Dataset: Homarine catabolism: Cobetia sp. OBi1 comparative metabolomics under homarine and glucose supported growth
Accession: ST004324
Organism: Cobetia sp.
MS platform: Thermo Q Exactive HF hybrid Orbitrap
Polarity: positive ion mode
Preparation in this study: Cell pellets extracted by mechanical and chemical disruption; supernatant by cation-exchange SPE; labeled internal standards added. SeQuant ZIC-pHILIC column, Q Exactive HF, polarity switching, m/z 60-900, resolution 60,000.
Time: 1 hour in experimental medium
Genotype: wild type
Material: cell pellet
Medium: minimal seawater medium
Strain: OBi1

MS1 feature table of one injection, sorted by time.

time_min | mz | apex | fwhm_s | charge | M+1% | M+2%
0.04 | 85.029 | 6.9e4 | 4 | - | - | -
0.06 | 213.277 | 5.0e4 | 3 | - | - | -
0.06 | 85.040 | 4.8e4 | 7 | - | - | -
0.06 | 214.906 | 4.7e4 | 3 | - | - | -
0.06 | 159.027 | 3.7e4 | 3 | - | - | -
0.06 | 88.040 | 2.4e4 | 3 | - | - | -
0.07 | 122.060 | 8.4e4 | 6 | - | - | -
0.07 | 391.284 | 6.6e4 | 13 | - | - | -
0.07 | 108.045 | 4.5e4 | 6 | - | - | -
0.07 | 148.112 | 3.0e4 | 14 | - | - | -
0.09 | 82.066 | 6.9e4 | 3 | - | - | -
0.09 | 198.124 | 5.1e4 | 5 | - | - | -
0.11 | 62.982 | 6.6e4 | 4 | - | - | -
0.11 | 68.050 | 5.8e4 | 5 | - | - | -
0.11 | 127.050 | 5.8e4 | 29 | - | - | -
0.11 | 128.071 | 5.3e4 | 7 | - | - | -
0.11 | 136.022 | 4.7e4 | 15 | - | - | -
0.11 | 273.254 | 4.7e4 | 11 | - | - | -
0.11 | 227.153 | 4.6e4 | 6 | - | - | -
0.11 | 227.150 | 3.4e4 | 7 | - | - | -
0.11 | 154.086 | 3.3e4 | 6 | - | - | -
0.11 | 123.081 | 2.8e4 | 7 | - | - | -
0.12 | 383.400 | 7.4e4 | 15 | - | - | -
0.12 | 189.091 | 7.0e4 | 5 | - | - | -
0.12 | 168.069 | 6.8e4 | 5 | - | - | -
0.12 | 110.060 | 6.2e4 | 7 | - | - | -
0.12 | 126.055 | 5.3e4 | 6 | - | - | -
0.12 | 141.102 | 5.3e4 | 5 | - | - | -
0.12 | 159.077 | 4.4e4 | 9 | - | - | -
0.12 | 152.071 | 3.8e4 | 5 | - | - | -
0.12 | 141.074 | 3.5e4 | 7 | - | - | -
0.12 | 170.129 | 1.7e4 | 6 | - | - | -
0.14 | 101.060 | 1.2e4 | 19 | - | - | -
0.15 | 408.146 | 3.7e4 | 6 | - | - | -
0.15 | 270.148 | 3.2e4 | 8 | - | - | -
0.15 | 188.024 | 1.7e4 | 11 | - | - | -
0.17 | 520.356 | 7.7e4 | 10 | 1 | 32 | -
0.17 | 257.153 | 5.4e4 | 15 | - | - | -
0.17 | 428.276 | 2.7e4 | 15 | - | - | -
0.17 | 312.229 | 2.2e4 | 10 | - | - | -
0.17 | 286.213 | 2.1e4 | 23 | - | - | -
0.17 | 310.045 | 1.8e4 | 30 | - | - | -
0.17 | 107.071 | 1.6e4 | 9 | - | - | -
0.17 | 362.217 | 1.3e4 | 31 | - | - | -
0.17 | 432.035 | 1.3e4 | 13 | - | - | -
0.17 | 360.181 | 1.2e4 | 95 | - | - | -
0.17 | 294.191 | 9.5e3 | 4 | - | - | -
0.17 | 158.097 | 7.9e3 | 37 | - | - | -
0.19 | 358.201 | 3.1e4 | 42 | - | - | -
0.19 | 430.037 | 2.1e4 | 17 | - | - | -
0.19 | 208.191 | 1.1e4 | 19 | - | - | -
0.19 | 228.233 | 1.1e4 | 20 | - | - | -
0.20 | 286.117 | 1.8e4 | 13 | - | - | -
0.20 | 323.270 | 9.3e3 | 19 | - | - | -
0.20 | 475.298 | 7.7e3 | 13 | - | - | -
0.22 | 108.081 | 4.6e4 | 39 | - | - | -
0.22 | 297.192 | 1.5e4 | 19 | - | - | -
0.22 | 388.212 | 1.3e4 | 22 | - | - | -
0.22 | 189.135 | 1.3e4 | 16 | - | - | -
0.22 | 178.986 | 1.1e4 | 20 | - | - | -
0.22 | 334.223 | 1.1e4 | 12 | - | - | -
0.22 | 290.196 | 9.9e3 | 12 | - | - | -
0.22 | 73.065 | 9.7e3 | 81 | - | - | -
0.22 | 310.061 | 9.6e3 | 22 | - | - | -
0.22 | 316.285 | 9.6e3 | 41 | - | - | -
0.24 | 178.123 | 2.9e4 | 119 | - | - | -
0.24 | 709.515 | 1.9e4 | 89 | - | - | -
0.24 | 386.977 | 1.8e4 | 90 | - | - | -
0.24 | 207.018 | 1.5e4 | 12 | - | - | -
0.24 | 346.222 | 9.2e3 | 23 | - | - | -
0.25 | 107.046 | 2.4e4 | 70 | - | - | -
0.25 | 199.181 | 2.1e4 | 23 | - | - | -
0.25 | 130.065 | 1.9e4 | 34 | - | - | -
0.25 | 403.025 | 1.6e4 | 36 | - | - | -
0.25 | 288.253 | 1.6e4 | 49 | - | - | -
0.25 | 179.064 | 1.4e4 | 40 | - | - | -
0.25 | 270.038 | 9.6e3 | 14 | - | - | -
0.25 | 182.190 | 8.6e3 | 45 | - | - | -
0.25 | 304.248 | 8.3e3 | 13 | - | - | -
0.25 | 140.986 | 7.3e3 | 19 | - | - | -
0.27 | 384.978 | 3.4e4 | 91 | - | - | -
0.27 | 152.107 | 9.1e3 | 16 | - | - | -
0.27 | 302.196 | 8.6e3 | 12 | - | - | -
0.29 | 65.027 | 8.1e3 | 10 | - | - | -
0.29 | 103.095 | 7.7e3 | 8 | - | - | -
0.31 | 80.027 | 1.4e4 | 68 | - | - | -
0.31 | 239.944 | 8.2e3 | 49 | - | - | -
0.31 | 143.107 | 8.1e3 | 17 | - | - | -
0.31 | 120.091 | 7.7e3 | 10 | - | - | -
0.32 | 708.512 | 3.7e4 | 132 | - | - | -
0.32 | 339.088 | 1.7e4 | 64 | - | - | -
0.32 | 272.259 | 1.1e4 | 125 | - | - | -
0.32 | 359.054 | 8.7e3 | 19 | - | - | -
0.32 | 406.244 | 7.7e3 | 7 | - | - | -
0.34 | 339.921 | 1.3e4 | 55 | - | - | -
0.34 | 140.011 | 1.1e4 | 122 | - | - | -
0.34 | 87.064 | 8.3e3 | 31 | - | - | -
0.36 | 93.045 | 2.4e4 | 249 | - | - | -
0.41 | 306.191 | 8.5e3 | 28 | - | - | -
0.41 | 663.454 | 7.9e3 | 11 | - | - | -
0.41 | 227.142 | 7.9e3 | 8 | - | - | -
0.41 | 304.285 | 7.4e3 | 32 | - | - | -
0.42 | 133.063 | 1.8e4 | 32 | - | - | -
0.42 | 166.086 | 7.9e3 | 5 | - | - | -
0.44 | 135.077 | 6.9e4 | 187 | - | - | -
0.44 | 108.058 | 1.6e4 | 21 | - | - | -
0.44 | 334.223 | 9.6e3 | 50 | - | - | -
0.44 | 167.107 | 7.5e3 | 9 | - | - | -
0.44 | 181.015 | 7.4e3 | 19 | - | - | -
0.48 | 72.045 | 8.0e3 | 9 | - | - | -
0.49 | 384.146 | 1.6e4 | 49 | - | - | -
0.49 | 75.064 | 8.8e3 | 27 | - | - | -
0.51 | 319.055 | 9.0e3 | 39 | - | - | -
0.53 | 445.165 | 8.9e3 | 5 | - | - | -
0.56 | 123.081 | 1.3e4 | 9 | - | - | -
0.56 | 149.117 | 8.0e3 | 64 | - | - | -
0.56 | 164.136 | 7.3e3 | 21 | - | - | -
0.58 | 279.019 | 1.3e4 | 90 | - | - | -
0.58 | 302.196 | 9.4e3 | 12 | - | - | -
0.63 | 108.058 | 1.4e4 | 22 | - | - | -
0.63 | 320.207 | 7.5e3 | 22 | - | - | -
0.64 | 123.080 | 1.6e4 | 7 | - | - | -
0.64 | 239.149 | 9.5e3 | 24 | - | - | -
0.64 | 142.086 | 8.1e3 | 25 | - | - | -
0.66 | 354.940 | 9.1e3 | 18 | - | - | -
0.66 | 432.035 | 8.9e3 | 43 | - | - | -
0.66 | 290.196 | 7.9e3 | 19 | - | - | -
0.66 | 104.027 | 7.8e3 | 41 | - | - | -
0.69 | 537.166 | 7.3e3 | 8 | - | - | -
0.71 | 399.972 | 9.0e3 | 51 | - | - | -
0.73 | 552.871 | 8.7e3 | 44 | - | - | -
0.75 | 218.154 | 7.9e3 | 20 | - | - | -
0.75 | 234.185 | 7.9e3 | 27 | - | - | -
0.75 | 443.032 | 7.4e3 | 27 | - | - | -
0.76 | 159.169 | 9.4e3 | 41 | - | - | -
0.76 | 237.946 | 9.2e3 | 69 | - | - | -
0.76 | 240.171 | 7.9e3 | 35 | - | - | -
0.78 | 312.041 | 1.0e4 | 25 | - | - | -
0.78 | 212.033 | 8.0e3 | 53 | - | - | -
0.80 | 211.108 | 7.3e3 | 15 | - | - | -
0.81 | 185.128 | 8.0e3 | 42 | - | - | -
0.83 | 165.114 | 1.0e4 | 34 | - | - | -
0.83 | 219.899 | 8.5e3 | 12 | - | - | -
0.87 | 193.095 | 1.2e4 | 71 | - | - | -
0.88 | 256.059 | 7.9e3 | 39 | - | - | -
0.90 | 119.069 | 4.2e4 | 23 | - | - | -
0.90 | 96.056 | 4.0e4 | 20 | - | - | -
0.90 | 120.056 | 3.2e4 | 9 | - | - | -
0.90 | 144.081 | 1.7e4 | 17 | - | - | -
0.90 | 96.064 | 1.7e4 | 300 | - | - | -
0.90 | 241.059 | 1.6e4 | 100 | - | - | -
0.90 | 220.170 | 1.2e4 | 94 | - | - | -
0.90 | 97.051 | 1.0e4 | 19 | - | - | -
0.90 | 186.185 | 9.3e3 | 57 | - | - | -
0.90 | 475.297 | 8.8e3 | 55 | - | - | -
0.90 | 228.123 | 8.4e3 | 9 | - | - | -
0.90 | 156.081 | 7.6e3 | 12 | - | - | -
0.90 | 251.985 | 7.5e3 | 48 | - | - | -
0.92 | 112.062 | 8.4e4 | 18 | - | - | -
0.92 | 106.066 | 1.7e4 | 20 | - | - | -
0.92 | 85.051 | 1.4e4 | 10 | - | - | -
0.92 | 150.128 | 1.2e4 | 28 | - | - | -
0.92 | 108.045 | 7.9e3 | 12 | - | - | -
0.92 | 244.191 | 7.7e3 | 18 | - | - | -
0.93 | 357.967 | 3.0e4 | 130 | - | - | -
0.93 | 108.058 | 1.3e4 | 36 | - | - | -
0.93 | 233.112 | 1.2e4 | 31 | - | - | -
0.93 | 346.222 | 8.4e3 | 22 | - | - | -
0.93 | 164.136 | 7.9e3 | 16 | - | - | -
0.95 | 123.081 | 1.6e4 | 4 | - | - | -
0.95 | 318.300 | 1.2e4 | 126 | - | - | -
0.95 | 474.894 | 8.8e3 | 46 | - | - | -
0.95 | 72.045 | 8.6e3 | 28 | - | - | -
0.95 | 302.196 | 8.5e3 | 49 | - | - | -
0.95 | 218.211 | 8.3e3 | 66 | - | - | -
0.95 | 216.096 | 8.3e3 | 22 | - | - | -
0.95 | 227.127 | 8.0e3 | 5 | - | - | -
0.95 | 120.091 | 7.5e3 | 24 | - | - | -
0.97 | 212.074 | 3.1e4 | 17 | - | - | -
0.97 | 359.966 | 1.4e4 | 245 | - | - | -
0.97 | 438.379 | 1.3e4 | 29 | - | - | -
0.97 | 445.165 | 8.7e3 | 19 | - | - | -
0.97 | 290.196 | 8.5e3 | 16 | - | - | -
0.97 | 526.431 | 8.3e3 | 77 | - | - | -
0.98 | 394.353 | 8.0e3 | 61 | - | - | -
1.00 | 123.081 | 1.3e4 | 8 | - | - | -
1.00 | 158.097 | 9.0e3 | 25 | - | - | -
1.00 | 95.069 | 7.5e3 | 8 | - | - | -
1.02 | 156.991 | 8.0e3 | 12 | - | - | -
1.03 | 113.046 | 8.8e3 | 32 | - | - | -
1.05 | 368.098 | 1.2e4 | 88 | - | - | -
1.05 | 336.326 | 1.0e4 | 127 | - | - | -
1.05 | 168.123 | 9.0e3 | 63 | - | - | -
1.05 | 142.086 | 9.0e3 | 40 | - | - | -
1.05 | 139.095 | 7.6e3 | 60 | - | - | -
1.07 | 323.269 | 7.6e3 | 13 | - | - | -
1.08 | 492.324 | 3.2e4 | 133 | - | - | -
1.08 | 400.992 | 3.1e4 | 91 | - | - | -
1.08 | 294.952 | 1.7e4 | 69 | - | - | -
1.08 | 228.232 | 1.0e4 | 69 | - | - | -
